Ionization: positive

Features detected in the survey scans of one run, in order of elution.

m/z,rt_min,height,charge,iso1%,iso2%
728.043,2.68,4.2e3,3,108,-
699.355,2.68,4.2e3,-,-,-
617.703,2.68,4.1e3,-,-,-
702.167,2.68,3.5e3,-,-,-
357.219,2.68,3.2e3,2,45,-
701.967,2.68,4.7e3,-,-,-
624.470,2.68,3.7e3,-,-,-
377.145,2.69,8.8e3,-,-,-
663.692,2.69,7.3e3,-,-,-
273.951,2.69,4.9e3,-,-,-
272.183,2.69,1.7e4,-,-,-
543.615,2.69,1.1e4,3,80,-
328.157,2.69,1.0e4,2,37,-
717.866,2.69,8.4e3,-,-,-
450.502,2.69,6.4e3,2,28,-
663.851,2.69,6.2e3,-,-,-
450.250,2.69,6.1e3,-,-,-
717.614,2.69,5.6e3,2,115,-
219.108,2.69,5.0e3,-,-,-
569.020,2.69,4.5e3,-,-,-
796.217,2.69,4.0e3,-,-,-
568.873,2.69,3.9e3,-,-,-
554.291,2.69,3.7e3,3,56,-
605.309,2.69,3.7e3,2,56,-
905.230,2.69,3.2e3,-,-,-
663.684,2.70,7.5e3,-,-,-
829.999,2.70,7.5e3,1,62,-
905.021,2.70,6.0e3,-,-,-
904.624,2.70,5.7e3,-,-,-
664.018,2.70,3.7e3,-,-,-
796.616,2.70,3.6e3,-,-,-
554.459,2.70,3.4e3,-,-,-
399.126,2.70,3.4e3,-,-,-
665.148,2.70,3.3e3,-,-,-
664.949,2.70,3.3e3,-,-,-
787.368,2.70,2.0e4,1,12,10
830.397,2.70,1.4e4,-,-,-
787.118,2.70,1.3e4,2,120,-
830.598,2.70,1.3e4,-,-,-
630.099,2.70,1.3e4,-,-,-
793.184,2.70,1.2e4,1,13,-
958.451,2.70,1.1e4,1,18,-
830.198,2.70,1.1e4,1,25,-
792.984,2.70,9.8e3,1,40,-
787.876,2.70,8.9e3,-,-,-
830.799,2.70,8.0e3,-,-,-
629.896,2.70,7.3e3,-,-,-
904.821,2.70,6.2e3,-,-,-
220.063,2.70,6.0e3,-,-,-
630.495,2.70,5.6e3,-,-,-
873.420,2.70,5.4e3,-,-,-
915.948,2.70,4.9e3,-,-,-
963.183,2.70,4.7e3,2,92,-
990.976,2.70,4.5e3,2,140,-
783.625,2.70,4.4e3,-,-,-
330.204,2.70,4.3e3,-,-,-
792.782,2.70,4.2e3,-,-,-
769.756,2.70,3.8e3,-,-,-
800.770,2.70,3.7e3,-,-,-
801.367,2.70,3.4e3,-,-,-
837.990,2.70,3.4e3,-,-,-
781.737,2.70,3.4e3,-,-,-
637.889,2.70,3.2e3,-,-,-
905.425,2.70,3.2e3,-,-,-
957.948,2.71,2.6e4,1,11,-
766.962,2.71,2.4e4,-,-,-
957.699,2.71,1.9e4,2,105,-
766.164,2.71,1.8e4,1,73,-
793.382,2.71,1.4e4,-,-,-
774.154,2.71,1.2e4,-,-,-
638.972,2.71,1.1e4,-,-,-
773.952,2.71,1.1e4,1,19,-
793.585,2.71,1.1e4,-,-,-
763.568,2.71,1.0e4,-,-,-
638.804,2.71,9.9e3,3,95,-
630.300,2.71,9.5e3,-,-,-
147.091,2.71,9.3e3,1,14,-
787.868,2.71,9.3e3,-,-,-
915.448,2.71,9.3e3,-,-,-
953.957,2.71,8.7e3,2,64,-
953.704,2.71,8.2e3,2,107,-
763.166,2.71,8.2e3,1,33,-
957.446,2.71,7.6e3,-,-,-
915.197,2.71,7.5e3,2,89,-
915.695,2.71,7.2e3,-,-,-
630.503,2.71,7.1e3,-,-,-
793.780,2.71,6.5e3,-,-,-
967.180,2.71,6.4e3,2,105,-
967.433,2.71,6.4e3,1,30,-
763.765,2.71,6.2e3,-,-,-
506.624,2.71,6.0e3,3,93,-
774.549,2.71,5.9e3,-,-,-
991.228,2.71,5.9e3,2,88,-
638.636,2.71,5.3e3,-,-,-
771.153,2.71,5.0e3,-,-,-
773.749,2.71,4.7e3,-,-,-
645.293,2.71,4.5e3,-,-,-
789.785,2.71,4.2e3,-,-,-
783.376,2.71,4.2e3,2,73,-
796.849,2.71,4.1e3,-,-,-
